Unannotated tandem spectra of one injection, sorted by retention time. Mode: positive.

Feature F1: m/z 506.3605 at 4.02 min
peak,ProductMz,rel. int.
1,86.097,0.08
2,104.106,0.30
3,125.000,0.19
4,181.027,0.08
5,184.073,1.00
6,240.099,0.13
7,443.250,0.08
8,461.269,0.08
9,492.345,0.05
10,506.361,0.16

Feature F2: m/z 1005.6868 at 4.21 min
peak,ProductMz,rel. int.
1,104.106,0.16
2,184.074,0.81
3,185.076,0.06
4,341.306,0.07
5,482.323,0.04
6,506.363,0.13
7,524.369,1.00
8,525.373,0.40
9,526.377,0.09
10,546.357,0.05

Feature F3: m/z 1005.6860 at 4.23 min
peak,ProductMz,rel. int.
1,104.106,0.15
2,105.110,0.05
3,184.073,0.78
4,341.304,0.06
5,506.361,0.09
6,524.370,1.00
7,525.374,0.34
8,526.283,0.05
9,526.376,0.07
10,546.353,0.05

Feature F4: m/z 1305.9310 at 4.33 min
peak,ProductMz,rel. int.
1,104.107,0.21
2,184.074,1.00
3,524.368,0.50
4,525.373,0.14
5,546.354,0.36
6,547.352,0.13
7,782.566,0.58
8,783.568,0.18
9,784.577,0.12
10,1305.930,0.28

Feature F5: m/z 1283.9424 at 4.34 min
peak,ProductMz,rel. int.
1,104.106,0.11
2,184.073,1.00
3,185.075,0.05
4,524.370,0.36
5,525.370,0.11
6,546.355,0.07
7,760.585,0.19
8,761.585,0.14
9,762.596,0.05
10,1283.947,0.11

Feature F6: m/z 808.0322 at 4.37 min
peak,ProductMz,rel. int.
1,104.105,0.17
2,105.108,0.04
3,146.981,0.10
4,184.073,1.00
5,185.077,0.09
6,487.278,0.31
7,488.279,0.09
8,546.351,0.21
9,547.354,0.06
10,621.485,0.04

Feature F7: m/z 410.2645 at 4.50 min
peak,ProductMz,rel. int.
1,84.074,0.09
2,85.024,0.09
3,85.099,0.10
4,95.084,0.15
5,98.984,0.30
6,112.999,0.13
7,113.122,0.12
8,116.997,0.14
9,125.001,0.09
10,155.009,1.00

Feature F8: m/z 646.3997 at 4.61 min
peak,ProductMz,rel. int.
1,165.088,0.03
2,181.012,0.03
3,187.075,0.04
4,199.021,0.16
5,468.351,0.03
6,469.364,1.00
7,470.366,0.40
8,471.369,0.06
9,627.377,0.03
10,646.400,0.08

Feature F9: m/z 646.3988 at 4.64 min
peak,ProductMz,rel. int.
1,181.011,0.03
2,184.071,0.03
3,187.071,0.03
4,199.022,0.14
5,217.029,0.02
6,469.365,1.00
7,470.365,0.30
8,471.368,0.05
9,628.384,0.03
10,646.398,0.07

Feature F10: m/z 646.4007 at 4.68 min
peak,ProductMz,rel. int.
1,181.011,0.03
2,184.072,0.07
3,199.021,0.16
4,451.352,0.03
5,468.350,0.03
6,469.364,1.00
7,470.367,0.25
8,471.365,0.07
9,627.399,0.03
10,646.399,0.08

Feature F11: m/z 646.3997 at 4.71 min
peak,ProductMz,rel. int.
1,124.996,0.04
2,184.072,0.15
3,187.064,0.04
4,199.021,0.24
5,204.079,0.04
6,469.293,0.06
7,469.363,1.00
8,470.267,0.04
9,470.369,0.32
10,471.376,0.11

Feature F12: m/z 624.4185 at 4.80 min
peak,ProductMz,rel. int.
1,165.091,0.30
2,166.093,0.05
3,331.954,0.03
4,393.970,0.06
5,455.985,0.04
6,475.992,0.05
7,477.990,0.07
8,540.003,0.16
9,558.015,0.06
10,622.030,1.00

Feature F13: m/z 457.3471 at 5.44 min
peak,ProductMz,rel. int.
1,121.067,0.08
2,131.085,0.08
3,134.086,0.09
4,143.087,0.08
5,147.122,0.07
6,158.092,0.07
7,183.101,0.08
8,194.105,0.09
9,217.120,0.10
10,457.348,1.00

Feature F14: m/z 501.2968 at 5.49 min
peak,ProductMz,rel. int.
1,73.059,0.07
2,161.052,0.08
3,184.132,0.06
4,208.044,0.06
5,250.095,0.06
6,301.746,0.06
7,437.252,0.07
8,498.321,0.05
9,501.296,1.00

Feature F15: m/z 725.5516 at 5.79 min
peak,ProductMz,rel. int.
1,86.098,0.22
2,146.981,0.88
3,164.990,0.18
4,184.074,1.00
5,282.272,0.21
6,523.474,0.42
7,542.492,0.46
8,544.505,0.21
9,545.452,0.31
10,669.448,0.35

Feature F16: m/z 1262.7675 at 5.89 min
peak,ProductMz,rel. int.
1,126.053,0.08
2,138.056,0.07
3,144.065,0.16
4,168.065,0.07
5,186.076,0.42
6,204.087,0.69
7,205.089,0.09
8,366.139,1.00
9,367.143,0.15
10,368.141,0.07

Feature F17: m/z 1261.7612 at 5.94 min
peak,ProductMz,rel. int.
1,126.054,0.08
2,138.052,0.07
3,144.066,0.05
4,186.074,0.44
5,187.081,0.08
6,204.086,0.55
7,205.089,0.08
8,366.141,1.00
9,367.140,0.11
10,572.520,0.07

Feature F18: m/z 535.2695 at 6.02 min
peak,ProductMz,rel. int.
1,173.008,0.06
2,184.066,0.06
3,222.113,0.05
4,300.292,0.06
5,330.988,0.06
6,381.233,0.06
7,447.194,0.07
8,480.282,0.07
9,507.281,0.07
10,535.269,1.00

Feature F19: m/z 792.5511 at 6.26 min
peak,ProductMz,rel. int.
1,146.981,0.12
2,184.073,1.00
3,185.076,0.14
4,186.080,0.04
5,607.473,0.03
6,609.482,0.05
7,610.499,0.04
8,721.480,0.03
9,733.491,0.04
10,790.546,0.03

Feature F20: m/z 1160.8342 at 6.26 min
peak,ProductMz,rel. int.
1,86.096,0.15
2,184.073,0.66
3,599.501,0.17
4,721.471,0.33
5,722.492,0.18
6,780.550,1.00
7,781.554,0.37
8,782.566,0.61
9,783.570,0.16
10,805.558,0.15

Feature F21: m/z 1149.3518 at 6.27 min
peak,ProductMz,rel. int.
1,146.982,0.18
2,184.073,1.00
3,597.477,0.09
4,721.476,0.13
5,758.573,0.14
6,759.574,0.10
7,760.557,0.09
8,780.550,0.30
9,781.558,0.14
10,782.562,0.10

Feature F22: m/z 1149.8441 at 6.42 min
peak,ProductMz,rel. int.
1,146.981,0.13
2,184.073,1.00
3,185.076,0.10
4,597.479,0.13
5,721.480,0.13
6,758.560,0.11
7,760.582,0.07
8,780.550,0.15
9,781.555,0.12
10,782.563,0.12

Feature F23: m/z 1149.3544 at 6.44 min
peak,ProductMz,rel. int.
1,146.980,0.15
2,184.073,1.00
3,185.080,0.09
4,597.485,0.12
5,723.496,0.07
6,758.567,0.21
7,780.548,0.21
8,781.546,0.09
9,782.563,0.16
10,783.566,0.08

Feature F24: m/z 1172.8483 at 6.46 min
peak,ProductMz,rel. int.
1,146.982,0.31
2,184.073,1.00
3,198.084,0.17
4,597.486,0.14
5,721.470,0.29
6,761.584,0.14
7,780.558,0.46
8,781.551,0.17
9,782.564,0.20
10,804.550,0.24

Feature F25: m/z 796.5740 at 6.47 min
peak,ProductMz,rel. int.
1,146.980,0.19
2,184.073,1.00
3,185.075,0.10
4,597.489,0.06
5,613.509,0.05
6,625.511,0.04
7,737.460,0.06
8,738.467,0.04
9,780.542,0.06
10,796.575,0.04

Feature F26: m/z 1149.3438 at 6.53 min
peak,ProductMz,rel. int.
1,86.097,0.08
2,184.073,1.00
3,198.090,0.09
4,597.485,0.08
5,721.476,0.10
6,758.569,0.16
7,759.575,0.13
8,780.552,0.32
9,781.551,0.11
10,782.558,0.09

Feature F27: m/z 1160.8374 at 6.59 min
peak,ProductMz,rel. int.
1,146.983,0.17
2,184.073,1.00
3,185.075,0.18
4,198.089,0.11
5,597.483,0.18
6,721.464,0.18
7,780.547,0.31
8,781.544,0.19
9,782.564,0.28
10,783.569,0.11

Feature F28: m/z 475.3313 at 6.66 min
peak,ProductMz,rel. int.
1,184.074,0.07
2,202.127,0.05
3,215.131,0.11
4,216.139,0.07
5,228.141,0.11
6,242.156,0.07
7,243.161,0.08
8,258.185,1.00
9,259.186,0.35
10,275.154,0.06

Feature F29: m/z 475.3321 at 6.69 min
peak,ProductMz,rel. int.
1,184.072,0.12
2,215.127,0.19
3,216.138,0.08
4,228.141,0.13
5,242.153,0.11
6,247.119,0.07
7,258.136,0.07
8,258.185,1.00
9,259.187,0.21
10,275.153,0.08

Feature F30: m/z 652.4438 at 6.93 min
peak,ProductMz,rel. int.
1,114.110,0.05
2,184.075,0.09
3,218.153,1.00
4,219.157,0.11
5,264.270,0.13
6,266.265,0.05
7,300.292,0.09
8,435.299,0.70
9,436.304,0.47
10,436.491,0.05

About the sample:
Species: Mus musculus
Instrument: impact
Run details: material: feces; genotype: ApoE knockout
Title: ApoE-Knockout Mice Hypoxia Antibiotics
Tags: Fecal, Mouse, Hypoxia
MassIVE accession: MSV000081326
